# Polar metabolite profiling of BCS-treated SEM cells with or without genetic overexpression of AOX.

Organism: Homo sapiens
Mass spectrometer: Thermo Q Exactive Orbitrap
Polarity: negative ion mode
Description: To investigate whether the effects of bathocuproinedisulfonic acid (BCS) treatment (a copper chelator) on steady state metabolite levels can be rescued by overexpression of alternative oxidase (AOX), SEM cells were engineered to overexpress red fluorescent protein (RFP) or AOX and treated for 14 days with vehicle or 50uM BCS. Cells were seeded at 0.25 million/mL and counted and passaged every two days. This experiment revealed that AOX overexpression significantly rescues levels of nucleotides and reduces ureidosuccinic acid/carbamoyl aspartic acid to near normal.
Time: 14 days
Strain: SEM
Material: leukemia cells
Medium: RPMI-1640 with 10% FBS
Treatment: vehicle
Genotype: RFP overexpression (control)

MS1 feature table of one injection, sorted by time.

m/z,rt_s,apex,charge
81.046,655,7.3e4,-
328.937,656,7.5e4,-
390.955,656,7.5e4,-
261.948,656,7.6e5,1
459.000,656,3.7e5,1
112.988,656,3.4e5,-
157.011,656,2.7e5,-
445.004,656,1.0e5,-
114.019,656,9.5e4,-
111.045,656,7.5e4,-
306.985,658,1.4e6,-
257.981,658,1.1e6,-
602.987,658,3.7e5,-
422.976,658,1.6e5,-
624.971,658,1.0e5,-
111.009,658,1.1e6,-
87.009,658,4.2e5,-
135.024,658,3.6e5,-
452.991,658,1.8e5,1
310.988,658,1.5e5,-
426.029,658,1.3e5,-
129.030,658,1.1e5,-
134.986,658,1.0e5,-
198.060,658,9.9e4,-
72.993,658,9.8e4,-
474.973,658,9.2e4,-
416.040,658,7.4e4,-
74.025,658,7.0e4,-
437.019,659,1.4e6,1
88.988,659,4.5e5,-
365.084,659,3.9e5,1
135.034,659,3.1e5,-
135.071,659,2.4e5,-
164.056,659,9.4e4,-
364.991,661,6.9e5,1
602.987,661,4.4e5,-
260.992,661,1.8e5,-
415.036,661,4.8e5,-
228.996,661,4.4e5,1
112.988,661,3.4e5,-
182.997,661,1.8e5,-
357.970,661,1.7e5,-
438.981,661,1.4e5,-
217.035,661,1.4e5,-
235.170,661,1.3e5,-
423.254,661,8.8e4,-
187.061,661,6.9e4,-
456.992,662,6.9e5,1
332.062,662,3.3e5,-
534.968,662,1.2e5,1
423.099,662,7.6e4,-
75.009,663,1.3e6,-
135.025,663,5.2e5,-
135.035,663,5.0e5,-
135.025,663,5.0e5,-
422.992,663,3.3e5,-
197.996,663,2.1e5,-
757.968,663,1.2e5,-
288.917,663,9.8e4,-
105.757,663,9.5e4,-
249.170,663,6.8e4,-
152.989,664,8.8e5,-
379.033,664,6.4e5,-
735.981,664,6.1e5,1
106.996,664,6.1e5,-
351.038,664,3.5e5,-
422.999,664,3.5e5,-
138.986,664,2.7e5,-
134.988,664,2.4e5,-
307.047,664,2.1e5,-
308.981,664,2.0e5,-
229.986,664,2.0e5,-
279.051,664,1.8e5,-
350.041,664,1.2e5,-
422.793,664,9.1e4,-
367.486,664,9.1e4,2
576.031,664,7.3e4,-
333.065,664,7.1e4,-
378.036,665,1.5e5,-
264.474,666,3.2e5,-
545.967,666,3.2e5,-
90.971,666,8.5e4,-
282.020,667,2.3e5,2
563.935,667,1.4e5,-
426.021,667,1.1e6,1
134.047,667,3.3e5,-
78.959,667,2.5e5,-
392.903,667,1.7e5,-
546.502,667,1.1e5,2
371.539,667,9.5e4,-
573.965,667,7.4e4,1
587.029,667,6.6e4,-
546.968,668,7.6e4,-
368.008,669,4.1e5,1
587.979,669,3.1e5,1
516.973,669,2.5e5,2
737.982,669,1.4e5,-
93.001,669,1.1e5,-
506.027,669,1.1e5,-
424.054,669,9.9e4,-
158.925,669,9.8e4,-
744.086,669,9.3e4,-
549.938,669,9.3e4,-
751.965,669,9.0e4,-
625.937,669,9.0e4,1
141.092,669,8.5e4,-
149.045,669,8.3e4,-
505.949,669,7.5e4,-
565.931,669,7.0e4,-
543.936,669,6.9e4,-
282.462,669,6.7e4,-
362.041,670,2.7e5,-
363.037,670,1.1e6,1
529.955,670,6.3e5,1
380.064,670,2.4e5,-
175.035,670,2.3e5,-
108.004,670,2.1e5,-
213.007,670,1.8e5,-
289.115,670,1.3e5,-
402.995,672,5.7e5,1
99.009,672,4.7e5,-
281.463,672,8.6e4,-
135.971,672,6.7e4,-
391.032,673,9.1e5,-
257.981,673,3.9e5,1
248.973,673,3.7e5,-
372.003,673,2.7e5,1
261.966,673,1.2e5,-
396.971,673,1.2e5,-
408.031,673,8.8e4,-
380.036,673,8.4e4,-
179.020,673,7.6e4,-
139.994,673,6.5e4,-
379.067,673,6.5e4,-
254.991,674,6.6e4,-
241.012,675,2.7e5,1
353.008,675,1.3e5,-
144.111,675,9.7e4,-
580.025,675,7.1e4,-
406.031,676,1.3e5,-
404.028,676,7.0e4,-
425.037,676,4.6e5,-
88.040,676,6.5e4,-
134.988,678,8.6e4,-
395.027,678,6.5e4,-
319.044,679,1.0e5,-
257.981,679,4.3e5,-
87.009,679,3.4e5,-
197.976,679,2.6e5,-
88.988,679,2.6e5,-
390.036,679,2.1e5,-
135.035,679,1.8e5,-
424.041,679,1.3e5,-
392.036,679,1.1e5,-
154.003,679,7.7e4,-
135.073,679,7.5e4,-
100.040,679,7.0e4,-
143.108,681,9.9e5,-
99.009,681,5.1e5,-
197.913,681,1.2e5,-
166.040,681,1.1e5,-
578.960,684,2.1e5,1
388.966,684,8.8e4,1
118.998,684,7.9e5,-
335.006,684,2.0e5,-
206.030,684,1.3e5,-
198.061,684,1.2e5,-
426.041,684,7.2e4,-
154.947,684,6.8e4,-
135.071,684,6.5e4,-
306.985,685,6.6e5,1
602.987,685,1.3e5,-
550.945,685,6.9e4,-
257.981,685,5.3e5,1
106.996,685,5.2e5,-
87.009,685,3.6e5,-
88.988,685,3.1e5,-
197.995,685,2.3e5,-
172.958,685,1.5e5,-
408.059,685,1.4e5,-
239.003,685,1.1e5,-
341.073,685,9.6e4,-
303.083,687,1.3e6,1
154.975,687,3.5e5,-
362.997,687,1.6e5,1
167.038,687,7.4e4,-
275.088,687,7.4e4,-
533.087,687,7.0e4,-
325.065,687,6.7e4,-
285.073,688,4.7e5,1
149.009,688,3.4e5,-
197.995,688,2.7e5,-
184.986,688,1.5e5,-
153.990,688,8.0e4,-
154.994,688,7.9e4,-
425.073,690,1.3e5,-
245.030,690,8.7e4,-
235.046,690,8.3e4,-
197.977,692,2.4e5,-
335.042,692,2.0e5,-
